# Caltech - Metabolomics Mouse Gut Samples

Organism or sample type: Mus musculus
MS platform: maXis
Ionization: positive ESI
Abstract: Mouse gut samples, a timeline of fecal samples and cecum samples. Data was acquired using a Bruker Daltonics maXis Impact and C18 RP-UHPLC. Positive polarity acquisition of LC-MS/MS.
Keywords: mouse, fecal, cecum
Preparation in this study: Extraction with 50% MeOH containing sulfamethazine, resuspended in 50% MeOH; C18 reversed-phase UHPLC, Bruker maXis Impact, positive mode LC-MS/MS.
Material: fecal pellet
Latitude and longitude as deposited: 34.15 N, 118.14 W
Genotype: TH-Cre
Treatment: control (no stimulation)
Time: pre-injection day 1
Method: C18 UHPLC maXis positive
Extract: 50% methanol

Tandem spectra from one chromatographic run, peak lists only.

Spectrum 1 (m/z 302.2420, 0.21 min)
#MZ | I
84.080 | 4
110.070 | 4
123.092 | 6
128.071 | 5
138.092 | 7
154.083 | 9
156.098 | 6
163.967 | 3
180.973 | 5
181.975 | 5
184.093 | 10
196.106 | 5
197.156 | 3
199.141 | 14
213.121 | 25
214.125 | 3
243.169 | 100
244.170 | 8

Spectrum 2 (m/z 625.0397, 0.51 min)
#MZ | I
331.952 | 1
351.958 | 1
393.971 | 2
413.976 | 2
415.971 | 1
455.988 | 2
475.992 | 3
477.988 | 5
540.006 | 13
541.009 | 2
558.017 | 4
622.028 | 100
623.031 | 19

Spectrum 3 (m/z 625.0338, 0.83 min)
#MZ | I
331.953 | 1
351.958 | 1
393.970 | 4
413.977 | 2
415.972 | 1
455.987 | 2
475.994 | 3
477.989 | 5
540.006 | 12
541.012 | 2
558.016 | 4
622.029 | 100
623.032 | 17

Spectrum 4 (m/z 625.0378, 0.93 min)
#MZ | I
331.956 | 1
351.959 | 1
393.971 | 2
413.975 | 2
415.970 | 2
455.987 | 2
475.995 | 3
477.988 | 4
540.006 | 12
541.010 | 2
558.015 | 4
622.029 | 100
623.032 | 19

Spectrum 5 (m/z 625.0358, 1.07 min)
#MZ | I
331.952 | 1
393.970 | 2
413.977 | 1
415.971 | 2
455.985 | 2
475.992 | 2
477.989 | 4
540.005 | 10
541.008 | 1
558.017 | 4
622.029 | 100
623.032 | 19

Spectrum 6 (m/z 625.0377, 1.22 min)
#MZ | I
331.951 | 1
351.960 | 1
393.971 | 3
413.974 | 1
415.970 | 2
455.986 | 3
475.994 | 2
477.988 | 5
540.005 | 12
541.009 | 2
558.016 | 4
622.029 | 100
623.031 | 18

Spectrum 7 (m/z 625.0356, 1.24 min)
#MZ | I
331.951 | 2
393.970 | 3
413.977 | 1
415.972 | 2
455.986 | 2
475.994 | 2
477.988 | 4
540.005 | 12
541.012 | 1
558.017 | 4
622.029 | 100
623.032 | 21

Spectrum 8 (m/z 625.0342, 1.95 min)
#MZ | I
289.941 | 1
331.952 | 1
393.968 | 2
413.976 | 2
415.970 | 2
455.987 | 2
475.993 | 3
477.987 | 5
540.006 | 12
541.008 | 2
558.017 | 4
622.029 | 100
623.032 | 19

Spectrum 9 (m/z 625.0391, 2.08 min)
#MZ | I
289.941 | 1
331.954 | 2
351.958 | 1
393.969 | 3
413.975 | 2
415.970 | 2
455.987 | 3
475.993 | 3
477.989 | 4
540.006 | 11
541.009 | 2
558.016 | 4
622.029 | 100
623.033 | 19

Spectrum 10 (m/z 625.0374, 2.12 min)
#MZ | I
331.953 | 1
351.959 | 1
393.970 | 3
413.976 | 1
415.970 | 1
455.989 | 2
475.994 | 2
477.989 | 4
540.006 | 11
541.009 | 1
558.016 | 3
622.028 | 100
623.032 | 19

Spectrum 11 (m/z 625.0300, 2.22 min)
#MZ | I
331.951 | 1
351.959 | 1
393.970 | 2
413.978 | 2
415.971 | 2
455.990 | 2
475.993 | 3
477.991 | 5
540.007 | 12
541.007 | 1
558.016 | 4
622.029 | 100
623.031 | 18

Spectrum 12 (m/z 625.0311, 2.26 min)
#MZ | I
331.953 | 2
393.970 | 3
413.977 | 2
415.972 | 2
455.986 | 2
475.994 | 3
477.988 | 5
540.006 | 12
541.010 | 2
558.018 | 3
622.028 | 100
623.031 | 19

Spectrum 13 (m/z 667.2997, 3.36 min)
#MZ | I
287.138 | 7
305.145 | 38
306.153 | 11
313.116 | 5
327.135 | 10
328.139 | 5
341.148 | 7
450.204 | 8
451.215 | 6
482.237 | 18
483.220 | 6
508.197 | 7
591.265 | 5
617.281 | 5
618.266 | 6
622.029 | 100
623.037 | 12

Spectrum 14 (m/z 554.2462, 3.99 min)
#MZ | I
500.217 | 6
518.230 | 16
519.222 | 5
536.234 | 43
537.239 | 11
554.247 | 100

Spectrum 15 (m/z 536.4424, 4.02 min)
#MZ | I
148.002 | 46
149.997 | 5
319.243 | 4
394.309 | 8
412.318 | 6
430.335 | 8
431.336 | 4
448.340 | 6
484.250 | 7
501.415 | 6
502.257 | 14
503.257 | 4
517.360 | 4
518.433 | 5
519.407 | 14
520.270 | 9
520.430 | 5
536.442 | 100

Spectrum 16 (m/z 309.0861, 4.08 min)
#MZ | I
109.063 | 4
156.078 | 5
180.079 | 3
206.083 | 27
207.090 | 12
217.069 | 6
234.078 | 4
235.087 | 4
263.080 | 100
264.083 | 19
265.085 | 3
281.088 | 5

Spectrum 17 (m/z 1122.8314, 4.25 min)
#MZ | I
86.097 | 20
142.064 | 22
159.091 | 100
160.092 | 9
203.079 | 51
210.085 | 10
253.129 | 9
281.129 | 9
422.248 | 7
451.187 | 13
507.248 | 6
519.293 | 6
531.151 | 6
537.301 | 9
650.393 | 7
656.795 | 7
674.799 | 7
781.219 | 9

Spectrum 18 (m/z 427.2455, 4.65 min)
#MZ | I
147.114 | 9
159.114 | 6
163.114 | 6
181.113 | 7
225.159 | 7
247.165 | 7
353.253 | 5
355.264 | 15
373.270 | 15
427.246 | 100

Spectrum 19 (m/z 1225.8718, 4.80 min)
#MZ | I
159.116 | 2
313.216 | 1
319.242 | 1
337.252 | 6
338.257 | 2
343.262 | 2
355.262 | 70
356.265 | 18
357.267 | 2
373.272 | 100
374.277 | 25
375.278 | 3
391.283 | 15
392.287 | 4
409.295 | 3
817.581 | 3
818.586 | 2

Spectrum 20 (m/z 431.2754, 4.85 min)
#MZ | I
119.085 | 4
126.024 | 4
131.082 | 5
147.119 | 9
159.119 | 5
161.132 | 4
173.131 | 12
177.123 | 8
183.117 | 4
319.246 | 5
355.259 | 16
411.218 | 6
429.230 | 12
431.276 | 100

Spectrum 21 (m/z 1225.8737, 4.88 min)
#MZ | I
271.165 | 9
335.236 | 20
353.247 | 99
354.251 | 61
355.260 | 37
356.264 | 9
371.257 | 54
372.262 | 30
373.271 | 57
374.272 | 25
389.267 | 100
390.270 | 62
391.275 | 23
392.286 | 7
813.543 | 10
814.556 | 16
815.559 | 18
816.568 | 9

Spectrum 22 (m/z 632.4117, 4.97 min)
#MZ | I
149.134 | 4
159.113 | 5
161.131 | 5
337.253 | 5
355.261 | 29
356.267 | 12
373.275 | 15
410.252 | 6
411.220 | 5
429.231 | 22
430.233 | 9
431.277 | 7
446.282 | 4
447.244 | 39
448.247 | 12
449.245 | 4
465.251 | 15
632.413 | 100

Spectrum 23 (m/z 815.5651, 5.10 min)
#MZ | I
159.117 | 4
161.131 | 5
195.133 | 5
207.137 | 5
211.151 | 4
337.247 | 11
338.252 | 6
353.245 | 27
354.249 | 14
355.262 | 100
356.269 | 25
357.263 | 4
371.255 | 24
372.260 | 9
373.274 | 85
374.275 | 28
390.274 | 9
391.275 | 5

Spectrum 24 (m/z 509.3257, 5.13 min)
#MZ | I
509.276 | 7
509.322 | 100

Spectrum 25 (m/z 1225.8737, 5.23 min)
#MZ | I
337.251 | 2
355.262 | 58
356.266 | 14
357.268 | 3
373.273 | 100
374.276 | 25
375.280 | 3
391.283 | 8
392.286 | 2
781.566 | 2
782.573 | 1
799.572 | 6
800.575 | 3
817.584 | 22
818.587 | 12
819.587 | 3

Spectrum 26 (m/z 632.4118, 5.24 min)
#MZ | I
81.070 | 4
213.159 | 4
215.179 | 5
255.208 | 4
337.254 | 6
355.262 | 100
356.265 | 21
357.275 | 6
373.272 | 12
429.232 | 8
430.232 | 4
431.239 | 4
431.275 | 17
447.240 | 37
448.244 | 14
465.252 | 36
466.255 | 7
483.266 | 4

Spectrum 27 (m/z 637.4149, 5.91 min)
#MZ | I
634.366 | 11
635.372 | 4
637.414 | 100

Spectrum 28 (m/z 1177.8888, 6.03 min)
#MZ | I
189.163 | 1
195.135 | 1
215.175 | 1
339.267 | 7
340.267 | 2
355.262 | 1
357.278 | 100
358.281 | 23
359.281 | 6
373.273 | 1
375.288 | 16
376.291 | 5
393.298 | 2
767.571 | 2
785.591 | 9
786.594 | 3

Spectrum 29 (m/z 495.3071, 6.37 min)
#MZ | I
149.134 | 4
184.072 | 16
493.289 | 5
495.309 | 100

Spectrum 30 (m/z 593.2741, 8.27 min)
#MZ | I
533.259 | 24
534.251 | 7
564.244 | 3
576.267 | 3
591.459 | 4
593.277 | 100
